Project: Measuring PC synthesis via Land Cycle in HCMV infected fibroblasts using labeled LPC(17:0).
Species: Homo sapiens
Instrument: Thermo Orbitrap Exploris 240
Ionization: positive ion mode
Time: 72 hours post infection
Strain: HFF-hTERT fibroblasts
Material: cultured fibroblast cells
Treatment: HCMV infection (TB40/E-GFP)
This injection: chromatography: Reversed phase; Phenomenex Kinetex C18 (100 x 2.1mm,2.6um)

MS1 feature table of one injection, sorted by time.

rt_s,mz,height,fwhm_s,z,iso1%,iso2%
19,209.1172,7.5e4,51,-,-,-
86,660.5079,4.1e4,3,-,-,-
86,767.5758,1.4e5,8,-,-,-
86,575.6297,1.1e5,20,-,-,-
86,764.6170,8.7e4,11,-,-,-
86,768.5368,7.6e4,12,-,-,-
86,894.3641,6.6e4,12,-,-,-
86,1288.2429,6.5e4,9,-,-,-
86,836.4058,6.5e4,12,-,-,-
86,1310.3068,5.8e4,12,-,-,-
86,796.5918,5.7e4,12,-,-,-
86,1290.2393,5.6e4,9,-,-,-
86,755.6677,5.5e4,12,-,-,-
86,752.7092,4.4e4,7,-,-,-
87,779.4831,2.8e5,11,-,-,-
87,775.4891,2.5e5,12,-,-,-
87,778.4475,2.5e5,12,-,-,-
87,1310.0615,2.4e5,9,-,-,-
87,774.5276,2.2e5,11,-,-,-
87,606.5694,1.7e5,12,-,-,-
87,548.6109,1.5e5,12,-,-,-
87,459.7126,1.1e5,25,-,-,-
87,492.6493,1.1e5,17,-,-,-
87,1016.2729,1.1e5,11,-,-,-
87,550.6078,1.0e5,12,-,-,-
87,792.5973,1.0e5,11,-,-,-
87,799.5497,1.0e5,12,-,-,-
87,374.7350,1.0e5,14,-,-,-
87,1301.1118,9.6e4,11,-,-,-
87,762.6201,9.1e4,9,-,-,-
87,1295.1942,8.6e4,7,-,-,-
87,399.7570,8.6e4,21,-,-,-
87,552.6050,8.1e4,16,-,-,-
87,763.5815,7.1e4,7,-,-,-
87,455.7185,6.8e4,16,-,-,-
87,1315.2618,6.4e4,10,-,-,-
87,787.6419,6.3e4,9,-,-,-
87,758.6259,6.3e4,7,-,-,-
87,1302.0728,6.1e4,11,-,-,-
87,1366.0231,6.1e4,11,-,-,-
87,783.4771,5.9e4,14,-,-,-
87,1304.1447,5.7e4,8,-,-,-
87,803.5434,5.5e4,12,-,-,-
87,890.4439,5.2e4,8,-,-,-
87,694.5055,5.0e4,4,-,-,-
87,1347.2361,4.8e4,12,-,-,-
87,1132.1910,4.6e4,13,-,-,-
87,670.5190,4.6e4,12,-,-,-
87,1307.3479,4.6e4,7,-,-,-
87,870.3772,4.4e4,8,-,-,-
87,964.3053,4.4e4,8,-,-,-
87,808.4624,4.3e4,11,-,-,-
87,784.6837,4.2e4,7,-,-,-
88,780.4445,5.0e5,12,1,19,-
88,1308.0645,3.1e5,10,-,-,-
88,786.4355,2.8e5,12,-,-,-
88,956.3172,2.3e5,12,-,-,-
88,1306.0674,2.3e5,10,-,-,-
88,840.3998,2.0e5,11,1,31,78
88,772.5307,2.0e5,12,-,-,-
88,770.5336,1.9e5,9,-,-,-
88,430.6966,1.8e5,13,-,-,-
88,608.5664,1.8e5,14,-,-,-
88,666.5248,1.7e5,12,-,-,-
88,488.6551,1.6e5,14,-,-,-
88,781.4802,1.6e5,12,-,-,-
88,960.3112,1.6e5,12,-,-,-
88,633.5882,1.6e5,13,-,-,-
88,804.5055,1.5e5,12,-,-,-
88,432.6936,1.5e5,18,-,-,-
88,902.3524,1.5e5,7,-,-,-
88,490.6522,1.5e5,16,-,-,-
88,776.5244,1.4e5,16,-,-,-
88,724.4831,1.4e5,12,-,-,-
88,954.3200,1.4e5,10,-,-,-
88,983.3361,1.4e5,12,-,-,-
88,691.5465,1.3e5,19,-,-,-
88,896.3612,1.3e5,12,-,-,-
88,635.5853,1.3e5,16,-,-,-
88,1303.1089,1.3e5,7,-,-,-
88,517.6712,1.2e5,19,-,-,-
88,722.4861,1.2e5,10,1,61,-
88,604.5723,1.2e5,15,-,-,-
88,811.4209,1.2e5,5,-,-,-
88,1305.1059,1.2e5,8,-,-,-
88,662.5307,1.2e5,10,-,-,-
88,773.4921,1.2e5,14,-,-,-
88,256.8206,1.1e5,20,-,-,-
88,1014.2756,1.1e5,7,-,-,-
88,923.3801,1.1e5,8,-,-,-
88,372.7379,1.1e5,12,-,-,-
88,254.8236,1.1e5,13,-,-,-
88,769.5733,1.1e5,9,-,-,-
88,802.5093,1.1e5,14,-,-,-
88,844.3937,1.1e5,12,-,-,-
88,1068.3147,1.0e5,7,-,-,-
88,1330.1275,1.0e5,11,-,-,-
88,795.9509,9.9e4,11,-,-,-
88,865.4217,9.7e4,12,-,-,-
88,981.3387,9.6e4,13,-,-,-
